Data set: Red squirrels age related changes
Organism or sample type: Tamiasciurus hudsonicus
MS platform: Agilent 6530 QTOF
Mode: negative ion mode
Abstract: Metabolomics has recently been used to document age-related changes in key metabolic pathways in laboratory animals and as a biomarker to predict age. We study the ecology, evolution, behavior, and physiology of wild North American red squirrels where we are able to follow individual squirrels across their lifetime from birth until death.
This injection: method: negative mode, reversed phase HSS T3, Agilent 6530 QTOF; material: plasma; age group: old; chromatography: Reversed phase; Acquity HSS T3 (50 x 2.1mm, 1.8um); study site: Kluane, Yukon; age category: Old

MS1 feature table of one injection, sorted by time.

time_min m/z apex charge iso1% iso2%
8.04 164.835 2.0e3 - - -
8.07 377.135 4.2e3 1 28 -
8.07 190.928 1.4e3 - - -
8.08 196.024 3.4e3 - - -
8.10 197.023 1.5e3 - - -
8.11 343.140 3.6e3 1 17 -
8.11 179.055 1.6e3 - - -
8.12 205.839 2.5e3 - - -
8.12 207.054 1.6e3 - - -
8.14 544.263 1.5e3 2 60 -
8.26 180.973 1.9e3 - - -
8.36 222.001 2.2e3 - - -
8.37 207.836 2.5e3 - - -
8.39 297.038 1.0e4 1 17 4
8.39 575.198 4.2e3 1 28 -
8.39 194.983 2.9e3 - - -
8.40 202.108 2.4e3 1 22 -
8.40 205.011 2.3e3 1 14 -
8.46 195.063 5.8e3 1 14 -
8.47 145.086 3.3e3 - - -
8.49 132.868 1.8e3 - - -
8.55 160.842 5.3e3 - - -
8.55 162.839 4.7e3 - - -
8.55 648.756 1.6e3 2 65 -
8.55 609.000 1.5e3 - - -
8.56 619.774 7.5e3 2 67 -
8.56 171.066 1.9e3 - - -
8.56 164.836 1.7e3 - - -
8.61 481.109 4.1e3 1 37 -
8.61 404.097 2.7e3 - - -
8.61 783.186 1.5e3 - - -
8.62 475.092 4.3e3 - - -
8.62 565.988 1.5e3 - - -
8.63 716.266 4.3e3 - - -
8.63 775.227 3.4e3 - - -
8.63 779.248 1.5e3 - - -
8.64 819.142 3.9e3 1 64 -
8.64 383.283 1.4e3 - - -
8.65 391.139 4.6e3 1 24 -
8.65 221.133 2.8e3 1 26 -
8.65 443.106 2.1e3 1 29 -
8.65 441.122 1.5e3 - - -
8.66 239.144 8.7e3 1 23 -
8.66 693.628 5.9e3 - - -
8.66 473.003 2.4e3 - - -
8.66 408.130 2.2e3 1 24 -
8.66 729.232 1.5e3 1 48 -
8.66 445.061 1.5e3 1 40 -
8.66 510.974 1.4e3 - - -
8.67 143.086 4.7e3 1 14 -
8.67 521.239 3.7e3 1 28 -
8.67 283.134 2.6e3 - - -
8.68 508.977 3.4e3 - - -
8.68 776.228 1.6e3 - - -
8.68 509.971 5.1e3 - - -
8.68 755.245 1.6e3 - - -
8.69 175.097 3.4e3 - - -
8.69 637.296 1.8e3 2 82 -
8.69 491.062 1.6e3 1 23 -
8.70 781.223 5.0e3 - - -
8.72 481.109 4.9e3 1 31 -
8.72 405.092 4.0e3 1 23 -
8.72 771.218 2.3e3 1 45 41
8.72 782.216 1.9e3 - - -
8.73 471.009 3.3e3 - - -
8.73 471.075 2.8e3 - - -
8.74 157.087 1.8e3 - - -
8.76 204.067 3.0e3 - - -
8.81 311.093 7.3e3 1 23 -
8.85 255.822 2.5e3 - - -
8.86 219.123 1.6e3 - - -
8.86 982.990 1.5e3 - - -
8.87 143.071 3.8e3 - - -
8.87 257.819 2.4e3 - - -
8.88 145.087 1.5e3 - - -
8.89 217.108 2.6e3 - - -
8.89 236.092 3.2e3 - - -
8.92 359.125 6.7e3 1 20 -
8.94 207.836 2.4e3 - - -
8.98 492.202 1.5e3 - - -
9.06 159.102 7.3e3 1 15 -
9.06 473.023 2.0e3 - - -
9.07 717.289 7.8e3 1 49 13
9.07 405.109 7.4e3 1 24 36
9.07 382.151 3.8e3 - - -
9.07 475.021 1.5e3 - - -
9.08 483.124 3.2e3 1 29 -
9.08 473.092 2.3e3 1 20 45
9.08 477.108 2.0e3 1 34 -
9.08 507.994 1.9e3 1 17 77
9.11 617.314 1.8e3 1 40 -
9.13 207.836 2.6e3 - - -
9.28 242.944 1.5e3 - - -
9.34 205.839 2.7e3 - - -
9.34 529.265 2.3e3 1 35 -
9.39 261.133 1.8e3 - - -
9.41 751.331 2.1e3 2 90 -
9.43 464.207 1.4e3 1 24 -
9.47 271.155 1.5e3 - - -
9.48 134.865 1.9e3 - - -
9.48 349.106 1.4e3 - - -
9.49 229.107 1.8e3 - - -
9.51 529.267 1.6e3 1 38 -
9.54 201.112 1.7e3 - - -
9.56 345.134 2.3e3 1 19 -
9.59 242.944 2.1e3 - - -
9.62 181.050 8.4e3 1 11 -
9.64 265.075 1.5e3 - - -
9.68 804.851 7.4e3 2 70 -
9.68 815.840 2.0e3 2 94 -
9.68 207.051 1.6e3 - - -
9.70 160.842 6.5e3 - - -
9.70 162.839 5.8e3 - - -
9.71 175.097 2.9e3 - - -
9.74 765.318 8.8e3 2 82 -
9.74 762.310 4.0e3 2 81 -
9.74 261.134 2.6e3 - - -
9.74 773.303 1.8e3 2 85 -
9.74 769.789 1.5e3 2 136 -
9.76 230.082 2.3e3 - - -
9.76 164.835 2.2e3 - - -
9.77 189.113 5.6e3 1 13 -
9.80 229.119 3.3e3 - - -
9.82 245.149 3.3e3 1 15 17
9.86 217.108 6.6e3 1 12 -
9.86 203.129 2.5e3 - - -
9.89 837.303 1.4e3 - - -
9.95 415.190 3.6e3 1 24 40
9.96 425.219 2.3e3 - - -
9.96 238.072 2.1e3 - - -
10.18 515.286 2.0e3 - - -
10.20 189.113 4.2e3 1 17 -
10.22 159.102 1.7e3 - - -
10.26 849.372 1.6e3 2 84 -
10.27 187.097 1.7e3 - - -
10.28 876.411 2.5e3 1 61 19
10.32 213.075 1.6e3 - - -
10.37 639.791 2.6e3 2 72 -
10.39 219.847 1.6e3 - - -
10.39 515.286 2.9e3 1 31 -
10.44 102.957 1.7e3 - - -
10.56 261.134 2.0e3 1 24 -
10.57 238.072 4.5e3 1 16 -
10.57 530.734 4.1e3 2 58 -
10.64 203.128 2.9e3 - - -
10.65 236.993 2.0e3 - - -
10.66 179.037 7.2e3 - - -
10.66 247.023 1.6e3 - - -
10.71 473.146 7.5e3 1 26 -
10.71 140.986 3.5e3 - - -
10.76 187.097 1.8e3 - - -
10.77 441.158 1.7e3 1 29 -
10.83 205.839 3.1e3 - - -
10.83 487.306 1.8e3 1 33 28
10.86 359.135 5.9e3 1 18 8
10.87 349.106 6.7e3 1 20 37
10.87 313.130 3.7e3 - - -
10.88 207.837 2.8e3 - - -
10.94 125.097 3.0e3 1 13 -
10.94 271.050 2.5e3 - - -
10.94 313.959 2.5e3 1 17 28
10.94 347.939 2.1e3 - - -
10.94 399.166 1.4e3 - - -
10.95 397.184 8.0e3 1 23 -
10.95 223.074 5.8e3 - - -
10.95 419.166 3.6e3 1 22 -
10.95 245.057 3.4e3 - - -
10.95 225.070 2.8e3 - - -
10.95 276.993 2.7e3 - - -
10.95 267.038 2.1e3 - - -
10.95 441.151 1.8e3 1 24 -
10.95 349.935 1.7e3 - - -
10.95 247.154 1.5e3 - - -
10.96 311.962 4.0e3 - - -
10.96 245.055 3.5e3 - - -
10.96 277.066 3.1e3 1 18 -
10.96 413.151 1.6e3 1 30 -
10.97 164.836 1.6e3 - - -
10.98 644.206 1.6e3 - - -
11.00 162.055 2.1e3 - - -
11.04 149.060 1.6e3 - - -
11.09 102.956 1.9e3 - - -
11.10 231.123 5.2e3 1 15 -
11.11 434.197 2.6e3 - - -
11.14 179.055 1.8e3 - - -
11.14 485.164 1.8e3 1 41 -
11.15 134.061 1.7e3 - - -
11.15 178.051 6.9e3 - - -
11.15 485.167 2.1e3 1 34 -
11.18 207.836 3.1e3 - - -
11.24 203.128 4.5e3 - - -
11.25 413.164 2.5e3 1 26 -
11.28 171.102 8.4e3 1 13 -
11.29 715.809 9.1e3 2 79 -
11.30 502.238 4.9e3 1 27 11
11.30 726.800 2.1e3 2 86 -
11.33 178.977 2.5e3 - - -
11.35 413.172 4.7e3 1 26 34
11.35 423.203 3.1e3 1 26 -
11.36 219.846 1.6e3 1 26 -
11.37 676.276 6.7e3 2 80 -
11.37 687.266 2.2e3 2 61 -
11.41 209.834 1.5e3 - - -
11.46 221.947 1.5e3 - - -
11.47 267.123 2.0e3 - - -
11.48 415.188 1.7e3 1 32 39
11.49 425.218 1.4e3 - - -
11.50 207.051 1.5e3 - - -
11.53 215.128 1.5e3 - - -
11.58 265.107 1.7e3 - - -
11.59 241.105 1.4e3 - - -
11.60 445.190 4.4e3 - - -
11.61 199.097 3.8e3 1 11 -
11.62 201.113 2.1e3 1 19 -
11.64 345.156 2.6e3 1 20 -
11.66 221.843 1.6e3 - - -
11.67 257.819 6.5e3 - - -
11.68 863.277 1.9e3 - - -
11.69 851.285 7.4e3 2 97 -
11.69 867.254 1.6e3 - - -
11.70 197.808 2.6e3 - - -
11.71 841.796 8.5e3 - - -
11.71 851.287 8.0e3 2 89 -
11.71 255.822 7.1e3 - - -
11.71 848.279 4.3e3 1 50 18
11.71 842.295 3.8e3 - - -
11.71 855.762 3.5e3 2 121 -
11.71 862.278 2.9e3 - - -
11.71 219.846 2.0e3 - - -
11.72 195.811 2.6e3 - - -
11.73 243.124 5.5e3 1 17 -
11.73 859.771 2.0e3 1 39 15
11.73 199.805 1.5e3 - - -
11.74 160.842 9.0e3 - - -
11.74 848.781 3.6e3 2 60 -
11.74 857.265 1.9e3 - - -
11.75 203.129 2.9e3 - - -
11.75 842.796 1.6e3 - - -
11.75 509.240 2.8e3 1 33 -
11.76 862.779 2.3e3 - - -
11.76 859.270 2.2e3 - - -
11.76 315.834 1.7e3 - - -
11.79 162.839 8.5e3 - - -
11.79 178.050 6.0e3 - - -
11.80 164.836 2.9e3 - - -
11.84 259.816 2.2e3 - - -
11.86 831.060 1.9e3 - - -
11.92 227.092 2.1e3 - - -
11.93 265.851 1.7e3 - - -
11.95 229.109 4.4e3 1 16 -
11.99 245.139 1.7e3 - - -
12.00 593.227 1.5e3 1 33 -
12.01 273.171 3.2e3 - - -
12.01 255.113 1.6e3 - - -
12.03 381.107 3.0e3 1 20 -
12.04 243.122 2.0e3 - - -
12.11 347.150 4.2e3 1 23 -
12.25 967.004 1.8e3 - - -
12.25 273.171 1.6e3 - - -
12.28 527.251 6.7e3 1 31 9
12.29 527.249 7.0e3 1 30 9
12.29 255.114 2.5e3 - - -
12.30 331.130 3.1e3 1 34 -
12.31 225.111 4.9e3 1 19 -
12.33 199.097 9.5e3 1 15 -
12.33 221.080 1.5e3 - - -
12.36 221.946 1.6e3 - - -
12.40 242.944 1.5e3 - - -
12.41 445.191 2.1e3 1 26 -
12.44 213.112 2.1e3 - - -
12.44 214.143 1.8e3 - - -
12.45 171.103 4.1e3 1 8 -
12.47 527.249 2.6e3 1 37 16
12.54 417.195 2.8e3 - - -
12.55 241.108 4.6e3 - - -
12.61 345.156 3.2e3 1 24 -
12.62 171.102 5.9e3 1 10 -
12.66 181.050 2.0e3 - - -
12.69 207.930 1.7e3 - - -
12.70 541.266 3.9e3 1 27 -
12.71 399.194 1.9e3 - - -
12.72 409.224 2.1e3 1 33 -
12.73 207.051 1.5e3 - - -
12.78 507.224 3.6e3 1 25 -
12.78 373.151 1.4e3 1 23 -
12.79 207.836 3.8e3 - - -
12.80 751.756 2.7e3 2 57 -
12.86 751.255 3.4e3 - - -
12.94 157.086 4.1e3 - - -
12.95 385.170 5.4e3 - - -
12.98 171.102 2.1e3 1 18 -
13.00 173.118 6.2e3 1 13 -
13.04 236.096 9.1e3 - - -
13.07 423.202 2.3e3 1 30 -
13.09 413.175 1.7e3 1 30 -
13.10 441.159 6.7e3 1 25 16
13.11 242.945 1.6e3 - - -
13.14 331.155 2.0e3 - - -
13.14 507.223 2.0e3 1 31 -
13.16 530.280 2.4e3 1 35 -
13.16 223.096 1.8e3 - - -
13.17 220.101 6.2e3 - - -
13.17 385.186 3.9e3 1 29 -
13.17 448.212 1.9e3 1 34 -
13.18 313.119 7.4e3 1 18 -
13.18 223.093 1.7e3 - - -
13.18 209.095 1.6e3 - - -
13.20 537.234 9.2e3 1 33 -
13.24 190.928 1.9e3 - - -
13.24 130.949 1.8e3 - - -
13.27 200.129 2.4e3 - - -
13.29 227.091 2.9e3 - - -
13.38 134.867 2.1e3 - - -
13.38 385.170 1.5e3 1 33 -
13.41 190.932 1.9e3 - - -
13.43 219.849 1.4e3 - - -
13.45 409.134 2.0e3 - - -
13.46 784.142 1.4e3 1 53 -
13.47 887.241 2.3e3 1 54 33
13.49 202.108 2.2e3 - - -
13.49 203.128 2.1e3 - - -
13.49 242.944 1.5e3 - - -
13.54 223.099 1.8e3 - - -
13.54 207.932 1.5e3 - - -
13.56 530.279 3.9e3 1 28 11
13.56 134.866 1.9e3 - - -
13.58 422.182 1.5e3 1 28 -
13.59 405.192 8.6e3 1 24 -
13.59 313.119 4.8e3 1 17 -
13.65 173.118 2.0e3 - - -
13.66 169.086 6.6e3 1 11 -
13.67 513.271 6.8e3 1 32 8
13.67 327.145 2.7e3 - - -
13.68 199.133 2.1e3 - - -
13.72 149.059 2.0e3 - - -
13.72 511.255 1.9e3 - - -
13.73 217.048 2.2e3 - - -
13.73 309.902 2.2e3 - - -
13.74 311.899 2.0e3 - - -
13.75 185.118 5.1e3 1 16 -
13.75 304.066 2.9e3 1 19 -
13.76 887.241 3.3e3 1 56 28
13.76 187.134 2.0e3 - - -
13.80 387.204 2.3e3 1 24 -
13.81 387.201 2.1e3 1 26 -
13.81 219.847 1.9e3 - - -
13.85 265.852 1.5e3 - - -
13.87 493.244 2.7e3 1 34 -
13.88 173.118 1.6e3 - - -
13.91 385.187 1.7e3 - - -
13.95 265.851 1.7e3 - - -
13.98 263.128 2.5e3 - - -
14.01 513.271 6.9e3 1 29 6
14.01 486.065 1.7e3 - - -
14.01 425.200 1.6e3 - - -
14.01 381.227 1.5e3 - - -
14.01 225.113 1.4e3 - - -
14.03 208.061 3.9e3 - - -
14.03 331.192 3.7e3 1 21 -
14.03 486.069 2.0e3 - - -
14.03 488.067 1.4e3 - - -
14.04 424.198 5.4e3 - - -
14.04 475.194 2.8e3 1 29 -
14.04 493.154 2.8e3 1 41 14
14.04 473.186 1.7e3 1 28 -
14.05 130.947 2.9e3 - - -
14.06 134.869 1.5e3 - - -
14.06 689.303 3.2e3 1 36 -
14.09 667.333 2.8e3 - - -
14.10 687.288 2.4e3 1 45 -
14.12 493.244 8.2e3 1 30 -
14.13 221.842 1.4e3 - - -
14.15 313.119 4.9e3 1 22 -
14.15 157.087 4.6e3 1 11 -
14.16 190.928 2.4e3 - - -
14.24 217.865 1.5e3 - - -
14.30 359.174 3.2e3 1 22 -
14.30 887.241 1.9e3 1 64 -
14.33 199.133 1.7e3 - - -
14.34 213.113 5.3e3 1 11 -
14.34 343.143 2.1e3 - - -
14.35 228.160 2.8e3 - - -
14.35 221.946 2.1e3 - - -
14.36 246.152 1.5e3 - - -
14.37 689.303 6.4e3 1 38 12
14.39 351.217 2.1e3 1 26 -
14.39 207.931 1.4e3 - - -
14.40 425.165 3.5e3 1 22 -
14.41 253.077 5.3e3 - - -
14.41 320.060 2.2e3 - - -
14.43 254.070 4.1e3 - - -
14.43 521.239 2.4e3 1 32 -
14.45 221.843 1.5e3 - - -
14.46 242.945 1.6e3 - - -
14.46 209.834 1.4e3 - - -
14.48 215.870 1.7e3 - - -
14.49 173.118 3.4e3 - - -
14.53 207.051 1.5e3 - - -
14.53 242.947 1.5e3 - - -
14.59 377.197 3.0e3 1 32 -
